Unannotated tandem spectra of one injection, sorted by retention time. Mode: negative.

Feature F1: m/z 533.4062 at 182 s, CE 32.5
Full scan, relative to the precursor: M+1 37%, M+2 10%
- 59.0123 : 100
- 64.9010 : 3
- 219.0869 : 11
- 240.7691 : 3
- 244.1926 : 3
- 323.2145 : 3
- 387.2759 : 8
- 457.3538 : 12
- 473.3852 : 63

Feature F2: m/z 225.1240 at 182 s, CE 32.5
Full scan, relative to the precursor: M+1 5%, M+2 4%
- 85.0026 : 3
- 122.0550 : 3
- 172.1176 : 3
- 176.0116 : 4
- 182.1174 : 35
- 225.1239 : 100

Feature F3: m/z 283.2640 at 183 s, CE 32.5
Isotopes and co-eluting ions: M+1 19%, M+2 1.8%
- 91.5659 : 4
- 283.2643 : 100

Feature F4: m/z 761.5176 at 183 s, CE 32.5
- 59.0123 : 9
- 78.9575 : 100
- 152.9947 : 32
- 168.0421 : 63
- 168.8185 : 4
- 247.3057 : 4
- 255.2327 : 18
- 256.2358 : 10
- 281.2486 : 19
- 282.2520 : 15
- 283.2642 : 11
- 284.2673 : 10
- 426.9018 : 5
- 433.9644 : 5
- 490.8268 : 5
- 522.9281 : 5
- 687.5378 : 51

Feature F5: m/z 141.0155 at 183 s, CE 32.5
- 59.0123 : 100

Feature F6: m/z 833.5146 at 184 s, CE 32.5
- 78.9575 : 39
- 152.9947 : 100
- 175.8506 : 14
- 191.1474 : 13
- 192.9892 : 14
- 200.8753 : 13
- 279.2336 : 14
- 283.2650 : 71
- 284.2677 : 48
- 303.2328 : 15
- 411.1169 : 12
- 419.2557 : 18
- 420.2596 : 20
- 456.3990 : 13
- 488.4618 : 12
- 542.5167 : 13
- 546.2835 : 17
- 547.2863 : 17
- 623.6859 : 12
- 833.5145 : 27

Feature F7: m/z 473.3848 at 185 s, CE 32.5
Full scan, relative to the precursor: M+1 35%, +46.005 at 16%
- 59.0122 : 15
- 86.9924 : 6
- 102.0963 : 6
- 103.9266 : 6
- 208.9037 : 7
- 219.0871 : 50
- 320.7589 : 8
- 341.2412 : 8
- 387.2758 : 21
- 399.3121 : 7
- 457.3541 : 40
- 473.3861 : 100

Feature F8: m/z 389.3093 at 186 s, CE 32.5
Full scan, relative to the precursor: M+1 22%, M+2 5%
- 59.0123 : 100
- 153.1702 : 1
- 181.8031 : 1

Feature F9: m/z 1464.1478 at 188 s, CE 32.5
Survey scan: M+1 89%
- 122.9838 : 2
- 168.0421 : 41
- 687.5449 : 100

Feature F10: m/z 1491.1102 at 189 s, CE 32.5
- 134.9842 : 1
- 152.9946 : 43
- 168.0421 : 13
- 202.1476 : 1
- 279.2331 : 2
- 281.2483 : 35
- 283.2184 : 2
- 283.2641 : 100
- 303.2327 : 3
- 304.2388 : 1
- 417.2413 : 7
- 419.2569 : 41
- 428.4538 : 1
- 437.2673 : 12
- 644.8326 : 1
- 687.5435 : 11
- 688.5481 : 9
- 701.5130 : 64
- 713.5616 : 11
- 714.5657 : 8
- 788.5426 : 11

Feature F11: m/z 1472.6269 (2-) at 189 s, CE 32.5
- 222.6189 : 6
- 239.4527 : 5
- 283.2642 : 45
- 284.2681 : 7
- 331.2642 : 21
- 332.3152 : 6
- 375.9815 : 6
- 402.4264 : 6
- 419.2566 : 17
- 437.2656 : 6
- 616.4690 : 16
- 687.5439 : 100
- 688.5513 : 34
- 751.5265 : 29
- 852.5702 : 13
- 932.6888 : 7
- 1086.7484 : 8
- 1523.3643 : 8
- 1859.0449 : 9
- 2088.1221 : 8
- 2649.5632 : 12

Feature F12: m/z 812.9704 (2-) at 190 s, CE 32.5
- 113.0230 : 33
- 142.0489 : 4
- 152.9948 : 44
- 161.0439 : 9
- 168.0418 : 7
- 168.0648 : 5
- 283.2643 : 100
- 284.2682 : 26
- 285.2701 : 8
- 290.0879 : 62
- 303.2332 : 24
- 304.2370 : 8
- 305.2484 : 39
- 327.2326 : 4
- 329.2496 : 9
- 365.3431 : 5
- 390.3742 : 9
- 419.2570 : 34
- 420.2601 : 10
- 421.2629 : 7
- 437.2682 : 12
- 438.1430 : 18
- 438.2712 : 5
- 441.2401 : 5
- 572.1738 : 5
- 646.6188 : 9
- 655.2225 : 11
- 673.2325 : 44
- 674.2370 : 7
- 725.5115 : 39
- 726.5181 : 10
- 739.5707 : 20
- 812.9691 : 8
- 817.2774 : 7
- 835.2837 : 54
- 836.2900 : 6

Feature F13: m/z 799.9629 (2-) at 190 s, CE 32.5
- 113.0223 : 51
- 143.0336 : 9
- 161.0448 : 17
- 162.2443 : 10
- 187.9621 : 10
- 192.9798 : 10
- 268.4244 : 11
- 279.2332 : 28
- 290.0883 : 100
- 319.0030 : 13
- 364.3586 : 17
- 405.9462 : 13
- 438.1439 : 16
- 438.6517 : 17
- 447.7073 : 14
- 448.1300 : 14
- 621.6039 : 22
- 673.2304 : 71
- 726.5632 : 19
- 835.2845 : 60
- 836.2918 : 29

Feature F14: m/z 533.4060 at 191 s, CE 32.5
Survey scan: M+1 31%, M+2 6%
- 55.0687 : 1
- 59.0123 : 100
- 72.0287 : 1
- 91.0736 : 1
- 219.0869 : 12
- 345.1891 : 2
- 387.2740 : 8
- 457.3544 : 9
- 473.3852 : 53

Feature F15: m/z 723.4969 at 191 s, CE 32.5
- 59.0123 : 8
- 61.9869 : 8
- 78.0188 : 4
- 78.9574 : 39
- 85.9875 : 5
- 152.9947 : 55
- 267.8445 : 6
- 283.2639 : 100
- 303.2326 : 45
- 304.2353 : 17
- 419.2557 : 12
- 437.2688 : 10

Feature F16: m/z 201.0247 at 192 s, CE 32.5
- 59.0123 : 100
- 87.0073 : 2
- 113.0595 : 1
- 157.0346 : 9
- 157.0720 : 1
- 159.0139 : 3
- 201.0246 : 21

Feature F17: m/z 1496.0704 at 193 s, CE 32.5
- 121.9996 : 1
- 140.0107 : 8
- 196.0368 : 5
- 205.1955 : 1
- 255.2328 : 63
- 256.2365 : 13
- 259.2426 : 7
- 260.2466 : 2
- 279.2329 : 14
- 280.2361 : 3
- 281.2487 : 2
- 303.2329 : 100
- 304.2364 : 29
- 304.2714 : 1
- 452.2775 : 9
- 453.2817 : 4
- 644.5374 : 1
- 714.5032 : 1
- 715.5220 : 1
- 738.5062 : 17
- 739.5124 : 16
- 805.6235 : 1
- 1201.1509 : 1

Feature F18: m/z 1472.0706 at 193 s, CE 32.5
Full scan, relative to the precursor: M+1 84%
- 140.0106 : 4
- 196.0376 : 2
- 253.2175 : 5
- 255.2327 : 37
- 255.2602 : 1
- 279.2329 : 100
- 281.2481 : 7
- 303.2329 : 2
- 434.2676 : 1
- 452.2799 : 4
- 714.5090 : 24
- 1176.9808 : 1

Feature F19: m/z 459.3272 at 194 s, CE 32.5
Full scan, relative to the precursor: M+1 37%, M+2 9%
- 51.0373 : 5
- 66.0780 : 2
- 77.8797 : 2
- 201.9544 : 2
- 309.6735 : 2
- 342.2891 : 2
- 459.3268 : 100

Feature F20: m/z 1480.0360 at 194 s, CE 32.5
- 137.9751 : 7
- 140.0107 : 13
- 196.0378 : 9
- 255.2327 : 72
- 256.2372 : 18
- 260.8909 : 7
- 279.2326 : 100
- 280.2361 : 24
- 281.2485 : 84
- 282.2523 : 21
- 303.2333 : 94
- 304.2366 : 19
- 327.2348 : 20
- 436.2820 : 7
- 452.2782 : 9
- 714.5103 : 8
- 738.5114 : 10
- 740.5262 : 9
- 746.5103 : 10
- 764.5266 : 8

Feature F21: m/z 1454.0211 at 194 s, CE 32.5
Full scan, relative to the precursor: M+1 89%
- 111.0087 : 21
- 154.9657 : 20
- 216.9405 : 24
- 255.2327 : 52
- 279.2326 : 100
- 303.2333 : 71
- 382.1268 : 22
- 508.7343 : 29
- 525.0279 : 27
- 912.6027 : 27
- 1140.3765 : 25
- 1151.4976 : 24

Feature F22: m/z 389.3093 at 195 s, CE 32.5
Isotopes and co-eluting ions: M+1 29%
- 59.0123 : 100
- 133.0820 : 1
- 221.2207 : 1
- 337.7825 : 1
- 362.0165 : 2

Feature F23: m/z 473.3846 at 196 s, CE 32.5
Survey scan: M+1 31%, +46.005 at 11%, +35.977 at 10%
- 59.0122 : 9
- 79.1031 : 5
- 178.1542 : 8
- 219.0884 : 39
- 247.0119 : 6
- 387.2754 : 25
- 457.3566 : 33
- 473.3845 : 100

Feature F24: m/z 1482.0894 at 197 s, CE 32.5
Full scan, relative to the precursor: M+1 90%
- 140.0104 : 6
- 196.0365 : 3
- 205.1953 : 2
- 239.2371 : 3
- 255.2321 : 3
- 259.2433 : 5
- 281.2480 : 5
- 303.2328 : 100
- 329.2495 : 5
- 387.4520 : 2
- 418.2742 : 4
- 436.2849 : 14
- 722.5146 : 27
- 964.8475 : 2
- 1194.1864 : 2

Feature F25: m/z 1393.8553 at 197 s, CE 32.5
- 100.0387 : 22
- 101.0228 : 54
- 113.0230 : 100
- 118.0451 : 10
- 120.0942 : 9
- 143.0338 : 14
- 160.8029 : 9
- 161.0443 : 45
- 166.8729 : 10
- 179.0553 : 12
- 220.0827 : 19
- 221.0654 : 22
- 329.0144 : 10
- 606.6555 : 10
- 678.9268 : 11
- 880.9926 : 12
- 968.7425 : 12
- 1130.7533 : 28
- 1333.8416 : 78

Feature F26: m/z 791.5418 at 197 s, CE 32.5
- 59.0122 : 9
- 78.9574 : 100
- 96.9678 : 3
- 120.9310 : 2
- 140.0103 : 11
- 140.8679 : 3
- 168.0420 : 85
- 196.0360 : 5
- 281.2484 : 19
- 282.2515 : 12
- 283.2374 : 5
- 283.2668 : 31
- 284.2711 : 15
- 301.8518 : 3
- 327.2338 : 20
- 328.2376 : 14
- 329.2484 : 11
- 330.2528 : 7
- 717.5896 : 53

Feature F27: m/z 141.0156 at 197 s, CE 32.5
- 59.0123 : 100

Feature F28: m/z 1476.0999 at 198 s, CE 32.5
- 140.0105 : 3
- 177.2230 : 1
- 179.1465 : 1
- 196.0364 : 2
- 242.9316 : 1
- 255.2325 : 35
- 281.2484 : 100
- 282.2520 : 2
- 452.2784 : 5
- 635.4966 : 2
- 691.2397 : 1
- 716.5250 : 16
- 966.6219 : 1

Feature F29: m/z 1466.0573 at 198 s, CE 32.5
- 140.0105 : 6
- 196.0377 : 4
- 242.1348 : 4
- 255.2328 : 29
- 257.2265 : 4
- 259.2426 : 5
- 279.2346 : 4
- 281.2484 : 100
- 282.2524 : 5
- 285.2591 : 3
- 303.2329 : 58
- 329.2509 : 19
- 429.6921 : 3
- 436.2841 : 7
- 452.2808 : 4
- 462.2990 : 6
- 553.1495 : 4
- 716.5225 : 18
- 748.5289 : 21
- 879.4826 : 4
- 982.7495 : 4

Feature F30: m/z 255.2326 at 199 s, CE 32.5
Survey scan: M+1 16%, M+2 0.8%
- 91.5660 : 2
- 255.2328 : 100

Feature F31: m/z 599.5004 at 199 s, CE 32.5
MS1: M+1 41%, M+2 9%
- 59.0122 : 2
- 61.9868 : 100
- 91.5680 : 3

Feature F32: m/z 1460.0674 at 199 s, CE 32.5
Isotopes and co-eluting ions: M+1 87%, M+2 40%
- 140.0108 : 5
- 196.0367 : 2
- 255.2337 : 17
- 279.2336 : 18
- 281.2485 : 100
- 283.2631 : 4
- 321.2308 : 4
- 396.9629 : 3
- 418.1826 : 3
- 478.0379 : 3
- 480.8367 : 3
- 716.5255 : 10
- 742.5306 : 11

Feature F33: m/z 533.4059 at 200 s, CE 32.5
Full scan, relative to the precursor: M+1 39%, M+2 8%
- 59.0123 : 100
- 127.9572 : 1
- 195.8734 : 1
- 219.0872 : 13
- 278.8668 : 1
- 387.2764 : 10
- 457.3534 : 10
- 473.3853 : 53

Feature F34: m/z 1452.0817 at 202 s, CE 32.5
- 226.8538 : 12
- 255.2331 : 14
- 281.2483 : 100
- 303.2325 : 93
- 320.0197 : 12
- 331.2657 : 16
- 351.1888 : 13
- 464.3146 : 26
- 632.6795 : 15
- 666.5408 : 14
- 700.5295 : 19
- 750.5436 : 26
- 867.9760 : 17
- 1041.0309 : 13

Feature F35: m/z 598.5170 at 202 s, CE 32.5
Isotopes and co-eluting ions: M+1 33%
- 59.0122 : 9
- 61.9868 : 100
- 280.2647 : 3
- 538.5234 : 4

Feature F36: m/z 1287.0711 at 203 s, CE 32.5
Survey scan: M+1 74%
- 140.0104 : 4
- 253.1889 : 3
- 259.2440 : 7
- 303.2329 : 100
- 303.2680 : 5
- 331.2643 : 7
- 446.3038 : 9
- 464.3134 : 15
- 689.3480 : 3
- 710.4286 : 3
- 750.5427 : 22
- 933.8629 : 3
- 1085.8965 : 4

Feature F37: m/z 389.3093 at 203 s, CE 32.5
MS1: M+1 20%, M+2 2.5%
- 59.0123 : 100
- 151.0934 : 1
- 324.0612 : 1

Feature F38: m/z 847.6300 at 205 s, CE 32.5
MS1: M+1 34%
- 59.0122 : 5
- 78.9575 : 100
- 80.9617 : 3
- 85.9636 : 2
- 96.9680 : 2
- 122.9835 : 3
- 168.0421 : 77
- 169.0459 : 11
- 170.0464 : 4
- 255.2339 : 3
- 281.2485 : 9
- 282.2524 : 6
- 283.2644 : 4
- 284.2668 : 2
- 771.6420 : 2
- 772.6425 : 13
- 773.6460 : 48
- 797.6541 : 8

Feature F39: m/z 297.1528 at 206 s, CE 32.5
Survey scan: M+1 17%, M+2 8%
- 183.0116 : 9
- 297.1531 : 100

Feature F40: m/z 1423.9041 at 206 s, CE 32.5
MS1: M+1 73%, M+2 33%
- 101.0230 : 42
- 113.0230 : 81
- 141.9019 : 27
- 143.0335 : 24
- 161.0447 : 59
- 165.9427 : 25
- 179.0564 : 31
- 220.0822 : 24
- 221.0667 : 27
- 243.1255 : 26
- 290.0711 : 26
- 328.3466 : 27
- 331.2641 : 75
- 357.9861 : 25
- 363.8006 : 29
- 500.4445 : 29
- 552.6978 : 27
- 779.5775 : 28
- 962.1952 : 29
- 1363.8816 : 100

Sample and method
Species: Homo sapiens
Mass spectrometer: Thermo Q Exactive Orbitrap
Preparation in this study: 10 uL whole blood extracted with 90 uL cold methanol, vortexed, centrifuged. Reversed-phase C18 (Kinetex), Q Exactive Orbitrap, positive and negative modes, full MS 125-1500 m/z, top 10 data-dependent MS2.
Sample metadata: method: reversed-phase C18, negative mode; material: whole blood; clinical group: maple syrup urine disease; extract: methanol; chromatography: Reversed phase; Phenomenex Kinetex C18 (30 x 2.1mm,1.7um)
Data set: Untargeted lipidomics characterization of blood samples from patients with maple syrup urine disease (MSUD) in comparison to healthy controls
